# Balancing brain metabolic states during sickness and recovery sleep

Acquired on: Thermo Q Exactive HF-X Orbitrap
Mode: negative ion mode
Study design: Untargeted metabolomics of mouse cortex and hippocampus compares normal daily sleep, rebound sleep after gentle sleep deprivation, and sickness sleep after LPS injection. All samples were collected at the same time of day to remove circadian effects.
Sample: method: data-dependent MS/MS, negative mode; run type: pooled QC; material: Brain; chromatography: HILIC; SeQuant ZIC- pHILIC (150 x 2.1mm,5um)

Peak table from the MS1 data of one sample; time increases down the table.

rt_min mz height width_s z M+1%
6.60 98.9667 3.1e6 5 - -
6.60 112.0515 1.7e6 26 - -
6.60 123.0215 6.4e5 44 - -
6.62 121.0293 5.0e6 5 - -
6.62 219.1752 4.2e6 14 - -
6.62 132.9001 3.9e6 7 - -
6.63 128.0352 6.6e6 15 - -
6.65 98.9667 5.5e6 3 - -
6.66 222.0981 5.9e5 12 - -
6.68 137.8916 3.8e6 8 - -
6.69 76.9700 9.2e5 6 - -
6.71 129.0920 2.9e6 7 - -
6.71 166.9935 1.5e6 32 - -
6.71 174.9565 9.7e5 13 - -
6.73 132.9001 6.5e6 7 - -
6.73 208.9856 1.3e6 10 - -
6.75 143.1075 4.1e6 7 - -
6.75 129.0920 3.0e6 6 - -
6.75 73.0294 2.5e6 4 - -
6.75 84.0090 1.5e6 7 - -
6.75 147.0297 1.2e6 9 - -
6.77 115.0763 5.5e6 5 - -
6.77 89.0243 1.9e6 21 - -
6.79 128.0352 7.0e6 6 - -
6.79 91.0220 6.4e6 3 - -
6.79 129.0192 3.8e6 7 - -
6.79 73.0294 2.5e6 5 - -
6.80 87.0450 3.9e6 7 - -
6.80 136.8934 1.0e6 3 - -
6.80 96.9707 7.2e5 3 - -
6.81 134.8820 1.3e6 7 - -
6.83 135.0297 5.1e6 10 - -
6.83 121.0293 4.9e6 8 - -
6.83 187.0974 8.7e5 8 - -
6.84 134.9075 1.4e6 7 - -
6.86 191.0196 4.1e6 24 - -
6.86 129.0192 4.0e6 3 - -
6.86 203.0824 3.3e6 10 1 13
6.86 208.9856 1.8e6 7 - -
6.86 147.0297 1.4e6 8 - -
6.86 76.9699 8.2e5 5 - -
6.87 242.0781 1.9e6 10 1 10
6.87 134.8825 1.2e6 4 - -
6.87 87.0087 7.8e5 41 - -
6.88 87.0450 3.5e6 5 - -
6.88 129.0920 2.6e6 3 - -
6.88 136.8885 6.0e5 20 - -
6.90 129.0192 4.3e6 6 - -
6.90 174.9565 1.5e6 23 - -
6.90 278.0547 8.5e5 10 1 12
6.93 93.0345 4.7e6 9 - -
6.93 226.9963 4.3e6 12 - -
6.93 143.1076 3.6e6 2 - -
6.93 129.0920 2.8e6 11 - -
6.93 196.0647 2.1e6 13 - -
6.94 136.8981 1.1e6 16 1 17
6.95 87.0450 3.4e6 4 - -
6.95 76.9700 8.7e5 7 - -
6.97 243.0620 2.1e6 11 1 14
6.97 134.9070 1.5e6 5 1 11
6.97 256.0592 8.0e5 17 1 11
6.97 94.9250 7.1e5 21 - -
6.98 115.0763 5.4e6 7 - -
6.98 147.0297 2.0e6 4 - -
6.98 248.0541 1.7e6 25 - -
6.99 138.8898 2.1e6 27 - -
6.99 153.8684 1.7e6 23 - -
6.99 208.9344 1.4e6 14 - -
6.99 96.9772 1.1e6 7 - -
6.99 92.9279 1.1e6 18 - -
6.99 155.8655 1.1e6 24 - -
6.99 111.0086 9.2e5 85 - -
7.01 173.0089 3.8e6 11 1 6
7.01 87.0450 3.6e6 6 - -
7.01 181.0287 1.8e6 9 1 6
7.01 195.8106 8.3e5 26 - -
7.01 312.9081 6.5e5 18 1 25
7.02 137.8916 7.0e6 16 1 6
7.04 134.9070 1.5e6 3 - -
7.04 200.8060 7.0e5 11 - -
7.05 196.0647 2.2e6 7 - -
7.05 208.9344 1.6e6 7 - -
7.05 87.0087 1.2e6 18 - -
7.05 70.9460 1.0e6 11 - -
7.05 294.9931 7.8e5 12 - -
7.05 330.9186 7.0e5 19 1 26
7.05 163.8402 6.5e5 11 - -
7.05 198.8090 5.9e5 11 - -
7.06 129.0192 5.0e6 8 - -
7.06 246.0570 4.7e6 25 - -
7.06 143.1075 3.6e6 7 - -
7.06 208.9856 2.4e6 6 - -
7.06 145.0141 8.1e5 94 - -
7.06 78.9590 7.3e5 45 - -
7.06 178.0542 5.5e5 21 - -
7.08 317.0987 3.1e6 7 1 14
7.08 252.0658 1.1e6 8 1 8
7.08 72.9430 7.4e5 14 - -
7.08 130.9572 5.7e5 10 - -
7.09 191.0196 5.9e6 24 - -
7.09 147.0297 2.2e6 14 - -
7.09 142.9984 1.0e6 12 - -
7.09 226.0123 7.8e5 15 1 10
7.09 210.9827 7.1e5 27 - -
7.09 210.9314 6.6e5 16 - -
7.09 215.0327 6.2e5 18 - -
7.09 269.0544 6.2e5 6 - -
7.09 117.0191 5.6e5 112 - -
7.10 129.0192 5.3e6 11 - -
7.12 136.9045 5.4e5 7 - -
7.13 122.0853 5.2e6 6 - -
7.13 134.9073 1.5e6 6 - -
7.13 136.8982 1.3e6 7 - -
7.13 197.8077 1.2e6 24 - -
7.13 135.3516 7.1e5 5 - -
7.13 134.8990 6.7e5 7 - -
7.13 134.4398 6.7e5 5 - -
7.13 199.8048 6.3e5 26 - -
7.14 116.0716 6.6e6 7 1 5
7.14 137.8916 5.7e6 7 - -
7.14 138.0194 3.8e6 14 - -
7.14 134.8916 1.2e6 4 - -
7.14 134.8977 8.7e5 4 - -
7.16 122.0854 5.5e6 9 - -
7.17 129.0920 3.0e6 26 - -
7.19 87.0450 3.8e6 8 - -
7.19 84.0090 1.7e6 14 - -
7.20 89.0243 1.7e6 25 - -
7.20 174.9565 1.3e6 3 - -
7.22 115.0763 5.4e6 13 - -
7.22 117.9285 4.1e6 7 - -
7.22 151.0610 1.2e6 9 1 6
7.24 128.0352 6.7e6 6 - -
7.26 121.0293 4.8e6 21 - -
7.26 105.9893 2.6e6 39 - -
7.26 84.0090 1.6e6 3 - -
7.26 115.0399 1.1e6 77 - -
7.27 117.9285 4.4e6 6 - -
7.27 287.0519 6.5e5 9 - -
7.27 328.0162 6.0e5 53 - -
7.28 135.0298 5.3e6 8 - -
7.28 93.0345 5.3e6 20 - -
7.28 166.9935 1.6e6 17 1 4
7.28 118.9267 1.1e6 13 - -
7.31 115.0763 5.6e6 4 - -
7.31 96.9696 4.4e6 20 - -
7.33 85.0294 1.2e6 4 - -
7.33 111.0086 9.2e5 8 - -
7.33 115.9206 5.4e5 74 - -
7.34 91.0220 6.8e6 7 - -
7.34 143.1076 4.1e6 22 - -
7.34 84.0090 1.8e6 6 - -
7.34 234.9550 5.7e5 9 - -
7.37 129.0192 5.2e6 12 - -
7.37 114.0559 4.5e6 10 1 5
7.37 120.0697 3.5e6 9 - -
7.39 112.0515 1.9e6 6 - -
7.39 139.9844 1.1e6 9 - -
7.40 87.0451 4.1e6 26 - -
7.40 165.0405 1.8e6 13 - -
7.40 211.0012 1.3e6 4 - -
7.40 95.9801 1.2e6 11 - -
7.40 161.9135 1.1e6 20 - -
7.42 147.0297 1.8e6 14 - -
7.42 84.0090 1.5e6 5 - -
7.43 195.9056 1.5e6 75 - -
7.44 91.0220 7.1e6 8 - -
7.44 112.0515 2.0e6 15 - -
7.44 310.9264 5.5e5 9 - -
7.46 121.0293 5.3e6 32 - -
7.46 211.0012 1.6e6 6 1 7
7.46 165.0192 1.2e6 11 1 9
7.47 174.9565 1.8e6 16 - -
7.47 94.9901 7.1e5 13 - -
7.47 192.9112 5.9e5 78 - -
7.47 372.8081 5.5e5 25 - -
7.50 166.9936 1.4e6 4 - -
7.50 85.0294 1.1e6 9 - -
7.50 76.9700 1.0e6 48 - -
7.51 216.8536 5.8e6 27 - -
7.51 115.0763 5.8e6 22 - -
7.51 294.8308 4.8e6 26 1 29
7.51 143.1076 4.0e6 5 - -
7.51 114.9340 2.2e6 7 - -
7.51 147.0298 1.8e6 6 - -
7.51 84.0090 1.7e6 4 - -
7.51 316.7788 6.2e5 10 - -
7.53 91.0220 6.8e6 7 - -
7.53 93.0345 5.5e6 16 - -
7.53 138.0195 4.2e6 40 - -
7.53 217.8538 1.3e6 27 - -
7.53 214.8592 7.3e5 11 - -
7.53 205.8950 5.4e5 27 - -
7.54 117.9285 4.7e6 14 1 7
7.54 219.1753 4.3e6 58 - -
7.56 101.0607 4.9e6 49 - -
7.56 118.9267 1.1e6 23 - -
7.56 197.0219 1.1e6 9 - -
7.56 266.9462 5.5e5 10 - -
7.57 105.9893 3.1e6 68 - -
